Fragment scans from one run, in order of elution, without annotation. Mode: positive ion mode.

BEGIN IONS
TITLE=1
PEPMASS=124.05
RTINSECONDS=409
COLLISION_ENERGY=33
67.70 5
106.93 100
123.93 53
END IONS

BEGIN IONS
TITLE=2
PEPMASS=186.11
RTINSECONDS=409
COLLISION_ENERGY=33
94.93 15
103.96 5
109.32 5
109.94 14
119.92 6
123.05 4
139.15 9
143.08 5
149.10 8
149.93 6
151.12 12
153.15 9
153.82 37
157.01 12
167.01 57
168.01 59
168.89 100
169.91 45
END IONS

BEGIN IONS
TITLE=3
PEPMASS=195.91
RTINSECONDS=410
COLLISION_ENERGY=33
163.07 18
163.88 100
177.03 5
177.96 4
179.08 3
181.85 5
END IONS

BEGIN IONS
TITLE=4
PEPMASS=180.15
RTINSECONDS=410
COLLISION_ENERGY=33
122.98 4
132.07 12
133.01 77
133.99 86
135.09 24
146.93 4
147.96 2
151.07 5
152.09 2
161.05 8
162.19 17
163.11 100
180.02 3
END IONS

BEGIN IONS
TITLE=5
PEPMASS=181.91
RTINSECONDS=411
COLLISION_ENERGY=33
133.00 47
134.00 100
134.92 38
135.96 5
148.84 7
160.96 2
162.06 4
163.08 7
164.01 12
165.07 3
END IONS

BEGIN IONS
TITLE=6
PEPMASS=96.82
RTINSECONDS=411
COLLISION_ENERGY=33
78.92 3
96.84 100
END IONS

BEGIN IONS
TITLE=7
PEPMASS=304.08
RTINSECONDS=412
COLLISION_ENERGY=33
199.05 20
285.39 3
286.21 13
286.85 100
END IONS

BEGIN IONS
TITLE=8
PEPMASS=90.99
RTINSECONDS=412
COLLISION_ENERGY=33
72.91 6
91.00 100
END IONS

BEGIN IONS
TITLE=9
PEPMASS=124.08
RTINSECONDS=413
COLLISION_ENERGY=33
67.87 7
95.00 3
106.35 11
107.00 100
123.91 51
END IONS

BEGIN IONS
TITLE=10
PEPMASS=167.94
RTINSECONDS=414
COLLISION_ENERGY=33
106.87 2
108.86 3
121.02 40
122.08 28
122.98 5
125.16 4
130.03 2
131.02 3
132.06 5
134.99 21
135.97 3
138.99 10
140.07 12
149.03 36
149.92 100
150.99 59
167.99 3
END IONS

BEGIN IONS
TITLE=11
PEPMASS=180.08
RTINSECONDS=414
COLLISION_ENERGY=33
122.96 4
132.09 11
133.04 60
134.09 63
135.08 17
146.90 5
147.84 2
150.85 6
151.97 2
160.97 9
162.03 15
163.06 100
END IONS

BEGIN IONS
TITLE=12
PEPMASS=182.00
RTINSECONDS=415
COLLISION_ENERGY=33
132.93 48
133.99 100
135.01 40
135.92 5
148.91 3
160.97 2
161.93 3
163.00 7
163.95 11
164.89 3
END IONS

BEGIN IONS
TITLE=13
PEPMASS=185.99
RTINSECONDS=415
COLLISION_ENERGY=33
94.86 14
103.90 10
110.05 27
111.00 6
120.01 6
137.97 5
139.02 14
142.88 6
149.01 9
150.01 7
151.09 11
152.97 7
154.05 13
157.12 16
167.10 76
168.03 82
169.03 100
169.99 50
END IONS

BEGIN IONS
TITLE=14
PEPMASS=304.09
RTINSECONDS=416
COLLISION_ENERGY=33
111.09 2
199.11 22
285.25 2
286.32 17
286.97 100
END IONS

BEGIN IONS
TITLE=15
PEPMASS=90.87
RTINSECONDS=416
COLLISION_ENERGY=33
60.98 1
62.01 2
72.76 9
90.96 100
END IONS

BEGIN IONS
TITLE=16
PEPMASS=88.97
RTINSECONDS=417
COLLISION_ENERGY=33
60.80 21
88.80 100
END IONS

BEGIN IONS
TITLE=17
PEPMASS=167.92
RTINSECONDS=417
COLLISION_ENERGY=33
107.07 3
121.00 28
121.92 19
123.06 4
130.21 2
131.04 3
131.92 2
134.75 7
138.94 9
140.06 10
148.99 27
149.91 100
151.08 39
168.18 2
END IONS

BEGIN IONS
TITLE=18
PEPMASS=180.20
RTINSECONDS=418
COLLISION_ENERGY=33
123.03 2
132.03 7
133.01 71
133.99 100
135.04 21
146.89 2
151.03 4
160.95 7
161.95 13
162.98 74
180.21 2
END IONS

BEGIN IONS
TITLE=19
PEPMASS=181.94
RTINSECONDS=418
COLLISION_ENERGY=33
132.99 48
134.03 100
135.00 37
135.93 6
161.99 3
163.05 6
163.97 12
164.94 3
END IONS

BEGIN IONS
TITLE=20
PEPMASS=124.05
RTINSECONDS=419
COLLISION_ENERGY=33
67.80 6
78.99 2
95.00 2
105.90 5
106.79 100
123.97 57
END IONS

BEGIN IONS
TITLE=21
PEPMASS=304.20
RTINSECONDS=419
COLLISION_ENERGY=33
199.10 19
285.34 2
286.79 100
END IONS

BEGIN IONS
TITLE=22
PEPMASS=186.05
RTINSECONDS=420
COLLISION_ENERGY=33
94.83 17
104.00 7
110.00 35
111.05 7
120.00 8
123.02 7
138.97 15
143.06 10
149.08 8
150.11 5
151.11 18
153.11 5
157.19 17
167.00 75
167.97 79
169.02 100
169.97 67
185.79 5
END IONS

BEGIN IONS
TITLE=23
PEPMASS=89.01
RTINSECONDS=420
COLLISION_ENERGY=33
60.80 18
70.93 1
88.93 100
END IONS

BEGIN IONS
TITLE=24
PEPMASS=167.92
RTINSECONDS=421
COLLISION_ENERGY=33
120.96 38
122.03 20
123.19 4
131.92 4
134.82 4
135.96 2
138.96 12
139.88 15
148.93 29
149.87 100
151.01 44
167.77 2
END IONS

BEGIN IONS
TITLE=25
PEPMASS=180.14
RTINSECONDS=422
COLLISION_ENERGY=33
122.97 4
132.04 10
133.10 80
134.08 100
135.05 24
147.02 2
150.88 5
152.04 4
160.99 9
162.04 18
162.94 98
END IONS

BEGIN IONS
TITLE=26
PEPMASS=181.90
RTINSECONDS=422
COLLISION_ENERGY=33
132.99 51
133.99 100
135.06 41
135.99 5
162.01 4
163.24 8
164.03 13
165.02 3
END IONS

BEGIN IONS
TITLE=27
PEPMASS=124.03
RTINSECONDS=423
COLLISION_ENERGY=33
68.01 5
94.98 2
106.85 100
123.90 49
END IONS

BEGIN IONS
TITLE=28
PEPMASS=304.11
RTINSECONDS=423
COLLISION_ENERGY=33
111.08 2
199.18 26
285.47 4
286.42 30
287.02 100
END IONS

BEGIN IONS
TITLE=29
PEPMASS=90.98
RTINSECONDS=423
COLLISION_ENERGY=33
61.91 1
72.84 10
90.94 100
END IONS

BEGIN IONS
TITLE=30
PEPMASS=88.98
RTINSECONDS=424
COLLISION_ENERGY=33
60.81 20
88.84 100
END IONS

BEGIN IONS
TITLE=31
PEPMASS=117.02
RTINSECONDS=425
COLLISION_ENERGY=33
60.94 12
69.91 3
73.89 5
74.79 3
83.85 100
84.93 10
87.83 6
89.04 2
97.97 7
99.05 19
100.04 5
116.85 35
END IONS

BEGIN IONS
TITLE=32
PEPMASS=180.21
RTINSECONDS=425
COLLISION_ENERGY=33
123.02 2
132.07 7
132.98 71
133.95 100
135.07 22
136.05 2
151.10 3
152.06 2
161.05 7
162.09 14
163.04 73
180.09 3
END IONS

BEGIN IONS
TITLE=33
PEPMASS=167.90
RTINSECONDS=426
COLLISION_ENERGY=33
106.95 4
120.28 3
120.90 50
122.01 27
122.98 6
125.13 2
130.01 3
131.09 4
132.05 4
133.07 3
135.06 2
136.01 5
139.02 15
140.07 19
148.94 46
149.84 100
151.08 62
167.97 4
END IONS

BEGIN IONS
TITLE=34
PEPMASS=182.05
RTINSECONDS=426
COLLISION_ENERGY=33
133.04 47
134.03 100
135.00 40
136.10 6
161.89 3
163.00 6
163.86 19
164.92 4
END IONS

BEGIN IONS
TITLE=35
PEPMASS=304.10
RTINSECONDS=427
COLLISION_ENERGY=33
199.02 19
286.05 14
286.91 100
END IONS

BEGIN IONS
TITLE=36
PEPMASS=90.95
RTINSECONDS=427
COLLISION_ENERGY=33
61.86 3
72.81 16
90.90 100
END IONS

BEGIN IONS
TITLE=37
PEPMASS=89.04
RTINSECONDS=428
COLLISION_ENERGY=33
60.92 25
70.97 1
88.90 100
END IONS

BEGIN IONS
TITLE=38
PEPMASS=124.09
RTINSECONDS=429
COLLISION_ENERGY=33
67.95 5
78.91 3
95.07 3
106.91 100
123.89 52
END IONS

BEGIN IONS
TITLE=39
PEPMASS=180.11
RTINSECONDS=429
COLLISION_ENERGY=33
123.07 3
132.10 10
133.06 76
134.08 81
135.11 24
151.00 6
151.87 2
160.96 12
161.95 17
163.04 100
180.02 3
END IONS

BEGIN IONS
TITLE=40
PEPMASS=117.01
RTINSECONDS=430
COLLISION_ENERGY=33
60.91 13
69.89 4
72.00 3
73.92 5
74.85 3
83.83 100
84.90 10
87.90 7
88.98 3
97.91 7
99.02 19
100.02 9
116.95 44
END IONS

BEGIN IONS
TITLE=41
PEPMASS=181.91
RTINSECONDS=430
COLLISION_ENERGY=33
132.92 49
134.00 100
134.96 40
135.98 6
161.01 3
161.95 3
163.23 9
163.99 18
165.05 4
END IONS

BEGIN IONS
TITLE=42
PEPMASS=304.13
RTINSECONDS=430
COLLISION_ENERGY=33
111.01 2
199.11 22
286.26 13
286.88 100
END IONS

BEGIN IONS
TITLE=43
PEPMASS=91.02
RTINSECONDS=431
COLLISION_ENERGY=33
61.85 2
62.89 1
72.95 15
73.89 1
90.89 100
END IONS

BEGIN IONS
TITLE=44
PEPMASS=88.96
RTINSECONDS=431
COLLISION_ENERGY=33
60.83 18
88.80 100
END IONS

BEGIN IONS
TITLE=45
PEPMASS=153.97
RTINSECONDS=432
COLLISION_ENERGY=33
94.89 3
106.99 5
108.97 5
124.93 4
125.80 2
135.02 22
135.79 100
136.98 4
153.96 4
END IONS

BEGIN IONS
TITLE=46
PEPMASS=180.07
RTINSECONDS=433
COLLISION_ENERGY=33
122.87 3
131.92 9
132.99 59
133.99 71
134.95 18
151.12 4
152.09 3
160.84 13
161.90 15
163.10 100
180.00 4
END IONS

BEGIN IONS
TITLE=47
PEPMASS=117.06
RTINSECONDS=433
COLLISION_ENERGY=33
60.91 20
69.98 5
71.92 3
73.79 4
74.84 3
83.83 100
84.95 11
86.85 2
87.89 4
89.02 6
98.03 6
98.95 25
99.88 8
116.94 41
END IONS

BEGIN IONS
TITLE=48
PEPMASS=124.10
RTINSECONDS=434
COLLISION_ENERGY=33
67.77 5
94.98 2
106.83 100
123.97 52
END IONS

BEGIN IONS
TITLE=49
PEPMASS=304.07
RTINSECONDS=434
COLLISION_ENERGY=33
111.06 2
199.09 18
285.44 2
286.88 100
END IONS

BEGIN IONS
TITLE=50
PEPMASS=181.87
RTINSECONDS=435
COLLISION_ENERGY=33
133.01 47
133.99 100
135.03 36
136.06 6
161.94 3
162.93 5
163.82 18
165.06 4
END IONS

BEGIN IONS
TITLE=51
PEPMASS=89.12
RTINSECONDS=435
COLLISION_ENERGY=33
60.85 22
70.89 1
88.97 100
END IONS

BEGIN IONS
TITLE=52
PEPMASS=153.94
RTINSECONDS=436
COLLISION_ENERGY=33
95.02 3
107.03 5
108.93 4
125.02 6
125.98 3
135.21 31
135.89 100
137.01 4
153.83 5
END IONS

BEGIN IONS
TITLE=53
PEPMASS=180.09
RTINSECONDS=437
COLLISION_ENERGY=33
123.06 4
132.89 84
134.04 93
135.06 26
151.02 5
151.97 3
160.92 13
161.92 15
163.05 100
180.09 3
END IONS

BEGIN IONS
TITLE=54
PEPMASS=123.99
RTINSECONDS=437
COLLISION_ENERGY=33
67.87 6
105.84 3
106.88 100
124.01 48
END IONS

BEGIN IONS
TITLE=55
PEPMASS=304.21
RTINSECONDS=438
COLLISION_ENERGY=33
199.03 18
285.41 3
286.21 12
286.84 100
END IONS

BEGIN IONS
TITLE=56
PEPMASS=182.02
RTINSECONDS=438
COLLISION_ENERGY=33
133.07 52
133.98 100
135.01 40
136.13 6
162.03 4
163.15 8
163.92 23
165.13 4
END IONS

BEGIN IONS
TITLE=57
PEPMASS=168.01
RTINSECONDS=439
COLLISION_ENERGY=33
107.04 3
110.09 2
120.99 35
121.94 24
123.06 6
124.93 4
129.99 2
130.93 3
131.91 5
133.06 2
135.93 5
138.10 2
139.00 14
140.02 19
149.11 32
149.97 100
151.05 76
167.93 4
END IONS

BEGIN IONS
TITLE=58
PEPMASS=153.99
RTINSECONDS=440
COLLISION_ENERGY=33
106.91 4
108.96 3
125.06 6
125.93 3
135.19 25
135.82 100
137.11 5
153.94 5
END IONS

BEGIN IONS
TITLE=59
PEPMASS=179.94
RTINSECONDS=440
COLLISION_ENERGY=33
122.89 4
132.00 17
133.00 52
134.13 25
135.10 20
150.95 7
152.05 3
160.89 14
161.90 13
162.96 100
180.13 3
END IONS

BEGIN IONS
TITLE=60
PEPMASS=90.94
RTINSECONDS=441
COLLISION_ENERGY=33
72.87 12
91.04 100
END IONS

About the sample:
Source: Nicotiana tabacum
Sample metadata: method: LC-MS positive ion mode, Thermo LTQ; strain: White Burley; material: leaf
Title: M-CMV infected Nicotiana tabacum
